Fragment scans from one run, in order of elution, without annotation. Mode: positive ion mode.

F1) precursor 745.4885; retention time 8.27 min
mass | Relative
:--- | :---
745.489 | 100
743.493 | 6
742.510 | 4
579.440 | 3
550.519 | 4
494.273 | 5
493.275 | 18
471.301 | 3
469.123 | 3
468.260 | 3
467.254 | 6
409.261 | 3
353.261 | 4
335.249 | 14
318.085 | 3
312.250 | 5
311.246 | 23
309.233 | 5
308.218 | 3
307.214 | 17
261.208 | 5
243.193 | 4
233.174 | 4
163.126 | 4
149.107 | 5
135.088 | 3
133.073 | 3
121.073 | 6

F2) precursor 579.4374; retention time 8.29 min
mass | Relative
:--- | :---
579.437 | 100
577.450 | 1
577.388 | 7
577.152 | 2
576.421 | 2
576.137 | 2
550.434 | 2
549.424 | 3
547.408 | 1
358.239 | 1
357.233 | 2
355.059 | 2
325.145 | 1
299.063 | 2
285.108 | 2
215.126 | 1
206.108 | 1
195.096 | 1
175.122 | 1
161.110 | 2
160.925 | 2
147.091 | 1
145.075 | 2
142.913 | 28
133.071 | 1
122.004 | 1
121.000 | 1
109.070 | 1

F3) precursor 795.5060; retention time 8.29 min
mass | Relative
:--- | :---
795.505 | 100
793.538 | 5
792.552 | 3
781.398 | 3
709.508 | 1
544.295 | 2
543.292 | 5
519.287 | 4
519.150 | 1
518.280 | 1
517.273 | 3
516.227 | 1
497.302 | 1
495.290 | 1
494.278 | 3
493.272 | 12
491.261 | 2
487.135 | 1
486.216 | 1
485.109 | 1
469.118 | 1
457.116 | 1
455.097 | 1
437.098 | 1
309.229 | 3
283.015 | 1
222.860 | 1
121.075 | 1

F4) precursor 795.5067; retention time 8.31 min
mass | Relative
:--- | :---
795.505 | 100
793.540 | 4
792.604 | 1
792.531 | 3
781.398 | 1
587.474 | 2
546.314 | 1
545.304 | 3
544.290 | 1
543.289 | 3
532.468 | 2
519.289 | 3
517.282 | 2
495.282 | 1
494.278 | 4
493.276 | 11
492.262 | 2
491.254 | 8
469.115 | 2
437.100 | 1
328.309 | 1
313.262 | 3
284.799 | 2
275.183 | 2
164.898 | 1
157.077 | 1
119.057 | 2
91.006 | 1

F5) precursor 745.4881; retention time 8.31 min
mass | Relative
:--- | :---
745.490 | 100
743.493 | 2
742.999 | 2
742.494 | 3
727.549 | 3
569.538 | 3
568.532 | 7
551.524 | 9
550.518 | 22
534.971 | 3
532.511 | 3
495.289 | 5
494.274 | 2
493.273 | 13
491.260 | 5
469.120 | 3
467.260 | 2
437.112 | 8
324.316 | 5
313.260 | 2
311.245 | 5
309.229 | 2
306.300 | 3
304.826 | 2
244.209 | 3
147.090 | 2
142.911 | 3
121.071 | 2

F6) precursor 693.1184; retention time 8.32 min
mass | Relative
:--- | :---
693.119 | 34
678.341 | 4
677.337 | 13
664.323 | 8
663.320 | 19
645.317 | 6
636.331 | 6
635.325 | 12
617.312 | 10
610.341 | 6
609.339 | 33
608.334 | 100
607.326 | 15
604.297 | 7
603.297 | 12
593.311 | 9
579.294 | 4
549.321 | 8
480.245 | 4
479.239 | 13
385.091 | 16
383.082 | 5

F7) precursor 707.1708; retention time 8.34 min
mass | Relative
:--- | :---
707.170 | 100
431.081 | 2
430.081 | 1
373.090 | 1
372.093 | 1
371.092 | 1
361.017 | 2
360.019 | 1
359.020 | 2
358.058 | 1
357.059 | 5
356.062 | 3
355.060 | 4
343.007 | 1
341.007 | 1
301.048 | 2
300.051 | 1
299.050 | 2
286.994 | 1
285.997 | 1
284.996 | 2
283.037 | 1
281.037 | 1
266.984 | 1
225.040 | 1
224.046 | 1
223.046 | 3
149.019 | 1

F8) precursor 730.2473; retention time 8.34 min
mass | Relative
:--- | :---
548.472 | 16
547.470 | 23
542.123 | 15
541.118 | 28
469.095 | 17
468.093 | 13
467.098 | 35
431.081 | 11
430.081 | 15
429.083 | 40
420.108 | 14
389.090 | 21
371.092 | 38
361.017 | 12
360.021 | 15
359.016 | 47
357.061 | 17
356.060 | 29
355.060 | 90
341.013 | 15
312.249 | 23
311.246 | 100
299.051 | 28
297.072 | 13
285.025 | 20
284.996 | 20
223.047 | 30
149.019 | 14

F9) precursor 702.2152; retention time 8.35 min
mass | Relative
:--- | :---
445.115 | 7
431.081 | 6
430.083 | 10
429.082 | 24
373.086 | 7
372.094 | 9
371.093 | 27
361.018 | 7
360.019 | 12
359.019 | 40
357.059 | 19
356.061 | 34
355.060 | 100
342.007 | 5
341.008 | 16
301.048 | 6
300.050 | 11
299.049 | 43
297.069 | 10
285.996 | 6
284.996 | 25
281.038 | 14
266.985 | 8
225.026 | 15
224.046 | 8
223.045 | 42
167.032 | 8
149.019 | 7

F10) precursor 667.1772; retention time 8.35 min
mass | Relative
:--- | :---
431.081 | 7
430.084 | 12
429.082 | 28
418.989 | 5
361.017 | 18
360.020 | 31
359.019 | 100
357.059 | 6
356.060 | 11
355.060 | 32
343.003 | 9
342.008 | 13
341.008 | 36
300.050 | 5
299.049 | 16
284.996 | 18
281.037 | 6
266.984 | 6
240.078 | 5
239.078 | 23
226.026 | 5
225.025 | 28
221.066 | 14
207.013 | 6
167.032 | 18
149.020 | 20
147.040 | 7
73.010 | 9

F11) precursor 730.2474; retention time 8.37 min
mass | Relative
:--- | :---
548.470 | 16
547.469 | 25
542.119 | 8
541.118 | 19
469.100 | 8
468.097 | 8
467.099 | 26
445.116 | 10
431.081 | 11
430.082 | 16
429.082 | 27
371.092 | 27
361.017 | 13
360.018 | 19
359.019 | 44
357.059 | 17
356.061 | 27
355.061 | 73
341.007 | 18
312.251 | 22
311.246 | 100
300.049 | 8
299.049 | 27
297.066 | 10
285.024 | 13
284.995 | 21
225.026 | 11
223.046 | 33

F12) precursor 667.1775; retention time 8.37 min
mass | Relative
:--- | :---
431.081 | 7
430.083 | 10
429.082 | 26
418.990 | 6
361.017 | 19
360.020 | 32
359.019 | 100
357.058 | 6
356.061 | 11
355.061 | 30
343.000 | 8
342.008 | 14
341.008 | 39
299.049 | 18
285.997 | 5
284.996 | 19
281.038 | 7
266.984 | 7
240.080 | 5
239.078 | 27
226.025 | 5
225.025 | 28
221.066 | 12
207.013 | 6
167.032 | 18
149.019 | 20
147.040 | 8
73.011 | 10

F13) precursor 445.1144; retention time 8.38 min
mass | Relative
:--- | :---
361.019 | 23
360.019 | 33
359.020 | 100
344.983 | 5
343.991 | 8
342.992 | 28
342.008 | 14
341.008 | 40
326.971 | 6
325.978 | 7
324.976 | 21
299.048 | 10
284.996 | 9
281.038 | 5
227.022 | 5
226.026 | 14
225.025 | 61
223.045 | 6
207.013 | 17
169.030 | 7
168.033 | 10
167.033 | 58
150.019 | 8
149.019 | 71
148.039 | 5
147.040 | 26
91.024 | 10
73.011 | 32

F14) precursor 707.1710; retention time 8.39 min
mass | Relative
:--- | :---
707.171 | 100
431.080 | 2
430.083 | 1
373.090 | 1
371.092 | 1
361.018 | 3
360.020 | 2
359.055 | 1
359.018 | 2
358.059 | 2
357.058 | 6
356.061 | 4
355.061 | 5
343.007 | 1
301.047 | 2
300.049 | 2
299.050 | 3
286.995 | 2
285.998 | 1
284.996 | 2
281.036 | 1
268.982 | 1
226.025 | 1
225.042 | 2
224.047 | 1
223.045 | 3
167.032 | 1
149.020 | 1

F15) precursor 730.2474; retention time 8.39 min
mass | Relative
:--- | :---
728.526 | 13
727.482 | 9
548.473 | 9
547.474 | 21
541.119 | 13
467.096 | 18
457.115 | 19
430.081 | 13
429.085 | 12
425.089 | 18
389.089 | 13
373.093 | 12
372.094 | 10
371.090 | 15
359.019 | 29
357.057 | 13
356.059 | 23
355.060 | 50
337.260 | 8
312.247 | 20
311.246 | 100
299.048 | 11
285.228 | 19
285.024 | 11
284.998 | 12
223.046 | 16
167.030 | 13
149.020 | 9

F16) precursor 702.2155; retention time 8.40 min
mass | Relative
:--- | :---
445.114 | 6
431.080 | 5
430.084 | 10
429.083 | 23
373.084 | 6
372.093 | 7
371.093 | 22
361.017 | 7
360.019 | 16
359.019 | 42
357.059 | 21
356.061 | 36
355.061 | 100
341.007 | 15
301.049 | 8
300.050 | 11
299.049 | 45
297.069 | 10
285.996 | 7
284.997 | 29
281.038 | 17
266.983 | 10
225.026 | 17
224.047 | 9
223.046 | 42
167.032 | 8
149.020 | 7
73.010 | 7

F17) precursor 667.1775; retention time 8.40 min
mass | Relative
:--- | :---
665.446 | 6
431.082 | 5
430.084 | 8
429.083 | 23
418.989 | 7
361.019 | 16
360.019 | 28
359.019 | 100
357.059 | 6
356.062 | 13
355.060 | 25
342.999 | 9
342.006 | 10
341.007 | 34
300.051 | 7
299.048 | 15
284.995 | 18
281.035 | 5
266.985 | 8
239.077 | 22
226.024 | 5
225.025 | 29
221.067 | 12
207.012 | 7
167.032 | 18
149.020 | 19
147.040 | 8
73.010 | 7

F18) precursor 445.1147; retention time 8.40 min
mass | Relative
:--- | :---
443.331 | 21
443.285 | 8
362.019 | 5
361.015 | 15
360.019 | 29
359.020 | 100
343.987 | 10
342.990 | 31
342.009 | 9
341.010 | 35
326.973 | 6
325.979 | 10
324.973 | 15
299.046 | 8
284.995 | 11
283.028 | 6
227.022 | 9
226.028 | 10
225.024 | 33
207.014 | 7
169.031 | 6
167.033 | 38
150.021 | 14
149.020 | 26
148.040 | 5
147.039 | 22
91.024 | 9
73.011 | 19

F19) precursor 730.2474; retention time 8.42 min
mass | Relative
:--- | :---
727.484 | 25
614.477 | 25
592.494 | 78
538.514 | 52
469.264 | 23
455.163 | 45
429.082 | 23
389.090 | 32
373.094 | 65
371.089 | 34
361.016 | 21
359.023 | 38
356.068 | 25
355.059 | 72
344.269 | 26
341.063 | 23
311.244 | 82
309.233 | 24
299.051 | 34
223.046 | 22
191.124 | 24
175.121 | 25
173.109 | 100
149.020 | 23
147.092 | 27
121.073 | 23
95.054 | 22
87.047 | 33

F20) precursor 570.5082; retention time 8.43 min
mass | Relative
:--- | :---
553.500 | 7
552.497 | 15
535.487 | 8
534.486 | 18
315.261 | 4
314.257 | 18
297.249 | 20
296.246 | 100
278.234 | 25
256.249 | 7
132.038 | 5

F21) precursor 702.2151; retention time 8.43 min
mass | Relative
:--- | :---
445.114 | 7
431.079 | 6
430.079 | 8
429.081 | 20
373.088 | 6
372.094 | 6
371.092 | 23
361.016 | 7
360.020 | 12
359.019 | 41
357.059 | 18
356.061 | 29
355.060 | 100
341.007 | 14
301.047 | 5
300.051 | 8
299.049 | 41
297.069 | 10
286.994 | 5
285.997 | 9
284.996 | 27
281.037 | 14
266.983 | 8
225.027 | 16
223.046 | 38
167.033 | 8
149.019 | 6
73.010 | 5

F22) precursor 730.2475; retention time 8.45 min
mass | Relative
:--- | :---
521.396 | 14
344.268 | 31
326.258 | 43
311.242 | 20
308.247 | 22
255.195 | 21
203.123 | 19
201.144 | 22
199.128 | 18
191.123 | 20
187.127 | 25
185.111 | 17
174.111 | 17
173.110 | 100
163.123 | 18
161.109 | 16
159.092 | 24
151.086 | 39
149.108 | 15
147.091 | 22
145.076 | 14
135.090 | 17
133.074 | 16
131.058 | 15
121.072 | 38
121.035 | 14
107.055 | 16
87.047 | 76

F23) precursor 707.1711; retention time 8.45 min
mass | Relative
:--- | :---
707.170 | 22
705.508 | 100

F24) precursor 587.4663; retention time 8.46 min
mass | Relative
:--- | :---
587.467 | 100
585.146 | 12
570.460 | 19
569.455 | 32
496.423 | 11
495.416 | 20
335.248 | 24
311.245 | 22
310.235 | 25
309.231 | 92
261.205 | 11
259.191 | 12
243.194 | 15
241.178 | 13
217.176 | 16
175.125 | 11
163.125 | 15
161.109 | 16
159.093 | 11
149.108 | 13
147.092 | 12
137.105 | 10
135.090 | 25
133.074 | 14
121.073 | 17
109.071 | 16
95.053 | 17
81.036 | 16

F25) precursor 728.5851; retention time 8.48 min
mass | Relative
:--- | :---
725.530 | 9
373.096 | 25
365.307 | 10
356.064 | 10
314.264 | 14
313.262 | 67
309.228 | 12
303.219 | 9
289.202 | 14
255.194 | 9
253.183 | 9
201.144 | 15
199.129 | 9
191.122 | 19
189.142 | 11
187.129 | 10
174.113 | 14
173.110 | 100
163.123 | 11
161.108 | 13
151.087 | 16
147.091 | 15
145.074 | 16
133.075 | 16
121.072 | 20
115.057 | 19
105.038 | 9
87.047 | 56

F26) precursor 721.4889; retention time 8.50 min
mass | Relative
:--- | :---
721.489 | 100
719.489 | 1
593.415 | 1
496.294 | 4
495.289 | 13
468.260 | 3
467.257 | 10
445.276 | 1
441.122 | 2
345.098 | 1
312.251 | 1
311.245 | 2
283.212 | 2
243.070 | 1
203.032 | 1
91.005 | 1

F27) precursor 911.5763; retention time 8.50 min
mass | Relative
:--- | :---
911.576 | 100
777.519 | 1
776.521 | 1
772.515 | 2
771.498 | 3
750.530 | 1
749.527 | 1
747.502 | 1
745.487 | 1
721.497 | 1
660.370 | 2
659.365 | 6
657.344 | 1
656.335 | 1
655.330 | 3
600.213 | 1
493.279 | 1
365.099 | 1
314.265 | 1
313.264 | 2

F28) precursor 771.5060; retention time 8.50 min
mass | Relative
:--- | :---
771.505 | 100
769.553 | 2
769.479 | 1
769.137 | 12
768.139 | 7
756.582 | 1
521.315 | 1
520.289 | 2
519.291 | 6
518.282 | 1
517.269 | 1
496.292 | 2
495.291 | 4
494.279 | 2
493.275 | 12
491.261 | 1
491.119 | 1
459.128 | 1
427.102 | 1
415.099 | 1
335.246 | 2
313.261 | 1
311.244 | 1
310.231 | 1
309.230 | 10
243.070 | 1
135.091 | 1
121.072 | 1

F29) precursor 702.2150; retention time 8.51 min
mass | Relative
:--- | :---
520.442 | 10
519.438 | 22
508.507 | 11
430.084 | 8
429.083 | 24
371.092 | 22
361.020 | 8
360.020 | 17
359.020 | 50
357.057 | 21
356.063 | 32
355.060 | 100
341.007 | 12
312.250 | 9
311.246 | 51
300.049 | 14
299.049 | 40
297.071 | 13
285.997 | 7
284.996 | 29
284.215 | 9
283.213 | 36
281.038 | 10
266.983 | 8
225.027 | 12
223.046 | 40
167.031 | 9
149.020 | 8

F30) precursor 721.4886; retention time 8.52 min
mass | Relative
:--- | :---
721.489 | 100
593.419 | 1
497.298 | 1
496.292 | 4
495.289 | 15
473.306 | 1
469.266 | 1
468.260 | 3
467.259 | 12
441.122 | 3
313.261 | 1
312.249 | 1
311.248 | 2
283.214 | 2
243.067 | 1
203.033 | 1
185.019 | 1
145.023 | 1
127.010 | 1
91.006 | 1

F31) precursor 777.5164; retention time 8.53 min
mass | Relative
:--- | :---
777.517 | 97
775.552 | 59
774.548 | 100
773.507 | 11
757.576 | 4
756.573 | 6
721.491 | 15
525.311 | 7
501.243 | 7
500.234 | 35
497.308 | 5
495.287 | 4
493.273 | 14
471.285 | 4
470.114 | 4
469.274 | 18
469.117 | 13
468.198 | 7
193.983 | 4
184.051 | 28

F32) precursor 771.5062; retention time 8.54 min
mass | Relative
:--- | :---
771.505 | 100
769.549 | 2
769.492 | 1
769.139 | 5
768.557 | 1
768.141 | 2
756.585 | 2
521.303 | 3
519.290 | 4
518.289 | 1
517.268 | 2
495.288 | 2
494.273 | 2
493.275 | 7
492.259 | 1
491.254 | 6
491.106 | 2
460.119 | 1
459.092 | 2
457.119 | 2
447.133 | 4
397.095 | 5
387.112 | 2
379.084 | 2
337.264 | 2
313.270 | 1
309.232 | 2
175.125 | 2

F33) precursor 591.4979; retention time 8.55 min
mass | Relative
:--- | :---
591.498 | 4
574.490 | 6
573.487 | 14
336.250 | 14
335.248 | 61
334.230 | 8
314.265 | 24
313.262 | 100
262.210 | 10
261.206 | 36
257.232 | 4
243.195 | 11
239.221 | 8
173.110 | 4
163.123 | 5
159.094 | 6
149.107 | 7
147.091 | 5
137.106 | 4
135.090 | 8
109.071 | 6
95.054 | 11
81.035 | 9

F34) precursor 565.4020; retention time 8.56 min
mass | Relative
:--- | :---
217.142 | 6
215.123 | 8
211.128 | 5
209.113 | 6
204.127 | 9
203.123 | 65
197.111 | 6
195.095 | 4
191.122 | 6
185.111 | 15
183.095 | 5
173.109 | 5
171.094 | 6
159.093 | 7
157.077 | 10
147.091 | 9
145.075 | 9
139.085 | 9
137.069 | 7
134.041 | 10
133.074 | 5
133.038 | 100
121.073 | 4
119.056 | 7
105.038 | 5

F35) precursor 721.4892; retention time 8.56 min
mass | Relative
:--- | :---
721.488 | 100
719.470 | 2
718.491 | 1
718.328 | 2
594.418 | 2
593.421 | 2
584.502 | 2
496.290 | 2
495.291 | 6
494.270 | 2
493.273 | 5
470.272 | 5
469.272 | 9
468.253 | 1
467.258 | 4
445.116 | 1
441.124 | 1
381.059 | 1
379.080 | 1
313.263 | 2
286.238 | 1
211.182 | 1
165.103 | 2
135.091 | 1
127.011 | 2
105.039 | 1
97.069 | 2
93.038 | 1

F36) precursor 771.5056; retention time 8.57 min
mass | Relative
:--- | :---
771.505 | 100
769.530 | 2
769.471 | 3
769.132 | 2
768.535 | 2
768.464 | 2
768.141 | 2
737.447 | 2
705.515 | 1
636.426 | 1
543.297 | 1
522.310 | 2
521.307 | 5
520.288 | 1
519.294 | 2
497.302 | 3
494.282 | 2
493.273 | 6
492.258 | 2
491.257 | 8
469.275 | 5
459.134 | 1
337.264 | 3
314.266 | 3
313.261 | 14
165.102 | 3
119.056 | 2
109.071 | 2

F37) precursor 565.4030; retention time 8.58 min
mass | Relative
:--- | :---
311.247 | 9
310.295 | 6
309.233 | 6
282.263 | 5
215.125 | 10
211.129 | 5
209.111 | 7
204.128 | 8
203.123 | 44
197.112 | 10
191.122 | 8
186.118 | 8
185.111 | 12
171.096 | 11
161.074 | 6
159.091 | 5
157.078 | 8
147.091 | 8
147.054 | 8
145.075 | 5
139.085 | 10
137.067 | 9
134.040 | 14
133.038 | 100
121.072 | 8
119.056 | 8
107.054 | 5
105.039 | 7

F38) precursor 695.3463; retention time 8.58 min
mass | Relative
:--- | :---
695.345 | 100
665.325 | 6
664.322 | 26
663.318 | 53
637.336 | 9
636.329 | 23
635.322 | 9
623.312 | 7
622.311 | 35
621.307 | 73
608.335 | 3
604.301 | 6
603.299 | 7
578.320 | 18
577.317 | 49
504.240 | 4
503.241 | 12
481.250 | 4
480.247 | 13
465.224 | 11

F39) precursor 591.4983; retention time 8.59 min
mass | Relative
:--- | :---
588.551 | 7
575.485 | 4
574.450 | 8
573.484 | 6
557.442 | 5
556.429 | 4
353.248 | 8
352.240 | 20
336.246 | 8
335.245 | 31
334.229 | 51
314.266 | 16
313.262 | 100
312.099 | 4
299.050 | 5
284.799 | 4
261.204 | 14
257.233 | 6
161.107 | 5
159.092 | 5
137.105 | 5
123.978 | 10
123.088 | 9
109.071 | 9
97.067 | 4
95.054 | 11
93.037 | 5
81.034 | 8

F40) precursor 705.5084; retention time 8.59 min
mass | Relative
:--- | :---
705.508 | 100
703.491 | 1
676.500 | 1
675.498 | 2
637.433 | 1
636.426 | 1
397.096 | 1
372.088 | 1
371.245 | 1
371.090 | 1
360.020 | 1
359.016 | 1
357.232 | 1
357.054 | 1
356.060 | 1
355.060 | 2
343.217 | 1
299.050 | 2
284.996 | 1
223.044 | 1

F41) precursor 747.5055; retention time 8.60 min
mass | Relative
:--- | :---
747.505 | 100
745.498 | 1
497.297 | 1
496.293 | 5
495.289 | 14
494.276 | 2
493.274 | 7
312.249 | 1
311.247 | 2
309.233 | 1

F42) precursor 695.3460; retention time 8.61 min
mass | Relative
:--- | :---
695.345 | 100
665.324 | 10
664.323 | 37
663.319 | 84
637.333 | 13
636.331 | 28
635.324 | 11
623.315 | 10
622.311 | 44
621.308 | 97
608.335 | 4
604.302 | 6
603.298 | 14
579.321 | 4
578.320 | 24
577.317 | 52
504.244 | 6
503.242 | 17
481.252 | 6
480.246 | 16
479.243 | 4
466.227 | 4
465.225 | 12

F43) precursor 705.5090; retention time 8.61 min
mass | Relative
:--- | :---
705.508 | 100
703.486 | 1
702.489 | 1
676.497 | 1
675.500 | 2
673.485 | 1
645.487 | 1
636.421 | 1
429.081 | 1
372.091 | 1
371.246 | 1
371.090 | 1
361.014 | 1
360.017 | 1
359.020 | 2
357.230 | 1
357.057 | 1
356.063 | 1
355.061 | 3
341.006 | 1
300.052 | 1
299.049 | 2
284.999 | 1
281.041 | 1
225.029 | 1
223.046 | 2
206.107 | 1

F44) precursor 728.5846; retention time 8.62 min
mass | Relative
:--- | :---
563.465 | 4
546.456 | 14
545.456 | 26
312.249 | 27
311.246 | 100
310.234 | 13
309.231 | 46
235.189 | 8
217.176 | 5
187.127 | 5
151.087 | 7
147.092 | 5
135.090 | 7
123.088 | 4
121.071 | 6
87.047 | 6

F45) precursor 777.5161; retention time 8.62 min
mass | Relative
:--- | :---
777.517 | 62
775.536 | 13
774.521 | 43
773.512 | 13
756.574 | 7
721.487 | 6
636.424 | 11
613.481 | 8
501.143 | 6
499.131 | 16
498.310 | 9
497.307 | 35
469.116 | 6
465.135 | 6
434.129 | 5
425.091 | 11
422.201 | 5
359.249 | 6
312.246 | 11
311.247 | 100
309.233 | 9
184.050 | 8
145.074 | 7
135.089 | 8
133.073 | 6
121.072 | 10
107.053 | 6
97.070 | 8

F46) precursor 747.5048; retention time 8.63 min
mass | Relative
:--- | :---
747.505 | 100
497.297 | 1
496.293 | 5
495.289 | 16
494.278 | 2
493.274 | 8
473.307 | 1
469.272 | 1
311.247 | 2
309.230 | 1
237.205 | 1

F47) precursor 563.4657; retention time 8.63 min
mass | Relative
:--- | :---
563.464 | 30
546.456 | 20
545.454 | 47
489.428 | 11
471.416 | 17
335.249 | 7
312.250 | 19
311.246 | 100
310.233 | 9
309.231 | 45
285.230 | 11
237.204 | 7
235.188 | 7
217.176 | 11
161.107 | 7
149.108 | 11
147.091 | 8
137.105 | 10
135.090 | 17
133.074 | 8
123.088 | 12
121.073 | 11
119.057 | 7
109.071 | 12
107.055 | 7
97.069 | 7
95.053 | 17
81.035 | 8

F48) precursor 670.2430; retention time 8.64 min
mass | Relative
:--- | :---
668.514 | 29
668.440 | 10
668.356 | 21
667.436 | 10
667.352 | 52
636.325 | 15
635.322 | 23
623.031 | 9
622.024 | 16
431.082 | 11
429.084 | 17
371.095 | 14
361.017 | 11
360.023 | 15
359.019 | 58
357.061 | 17
356.060 | 34
355.061 | 100
341.009 | 18
299.048 | 25
284.994 | 33
281.038 | 18
239.078 | 26
238.063 | 20
237.061 | 36
225.023 | 15
221.064 | 12
163.034 | 9

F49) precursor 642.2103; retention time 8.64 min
mass | Relative
:--- | :---
430.084 | 5
429.082 | 9
373.081 | 5
372.093 | 6
371.092 | 16
360.020 | 5
359.019 | 21
357.059 | 19
356.061 | 34
355.060 | 100
341.008 | 8
301.047 | 6
300.050 | 12
299.049 | 41
297.069 | 5
285.997 | 7
284.996 | 31
281.037 | 15
266.984 | 11
239.065 | 9
238.063 | 18
237.062 | 72
225.025 | 13
224.045 | 5
223.046 | 23
167.032 | 7
149.020 | 5
73.011 | 7

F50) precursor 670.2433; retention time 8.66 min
mass | Relative
:--- | :---
667.348 | 18
467.095 | 13
445.115 | 11
429.083 | 15
371.093 | 23
360.018 | 17
359.021 | 40
357.062 | 22
356.060 | 43
355.060 | 100
341.010 | 18
311.088 | 11
301.045 | 11
299.048 | 48
285.998 | 12
284.998 | 28
281.038 | 18
266.986 | 13
239.080 | 25
238.063 | 15
237.062 | 48
225.022 | 19
223.045 | 16
181.050 | 23
167.032 | 16
163.036 | 18
149.018 | 13
73.011 | 12

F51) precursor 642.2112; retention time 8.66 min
mass | Relative
:--- | :---
429.082 | 9
373.079 | 5
372.093 | 5
371.093 | 16
360.020 | 7
359.019 | 21
357.059 | 19
356.061 | 34
355.061 | 100
341.008 | 9
301.048 | 6
300.050 | 12
299.049 | 43
297.070 | 6
286.995 | 4
285.997 | 8
284.997 | 29
281.037 | 15
266.984 | 12
239.070 | 7
238.063 | 16
237.063 | 73
225.025 | 11
224.046 | 5
223.046 | 20
167.032 | 5
149.020 | 5
73.011 | 6

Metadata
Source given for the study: Rivulariaceae
Instrument: maXis
Method: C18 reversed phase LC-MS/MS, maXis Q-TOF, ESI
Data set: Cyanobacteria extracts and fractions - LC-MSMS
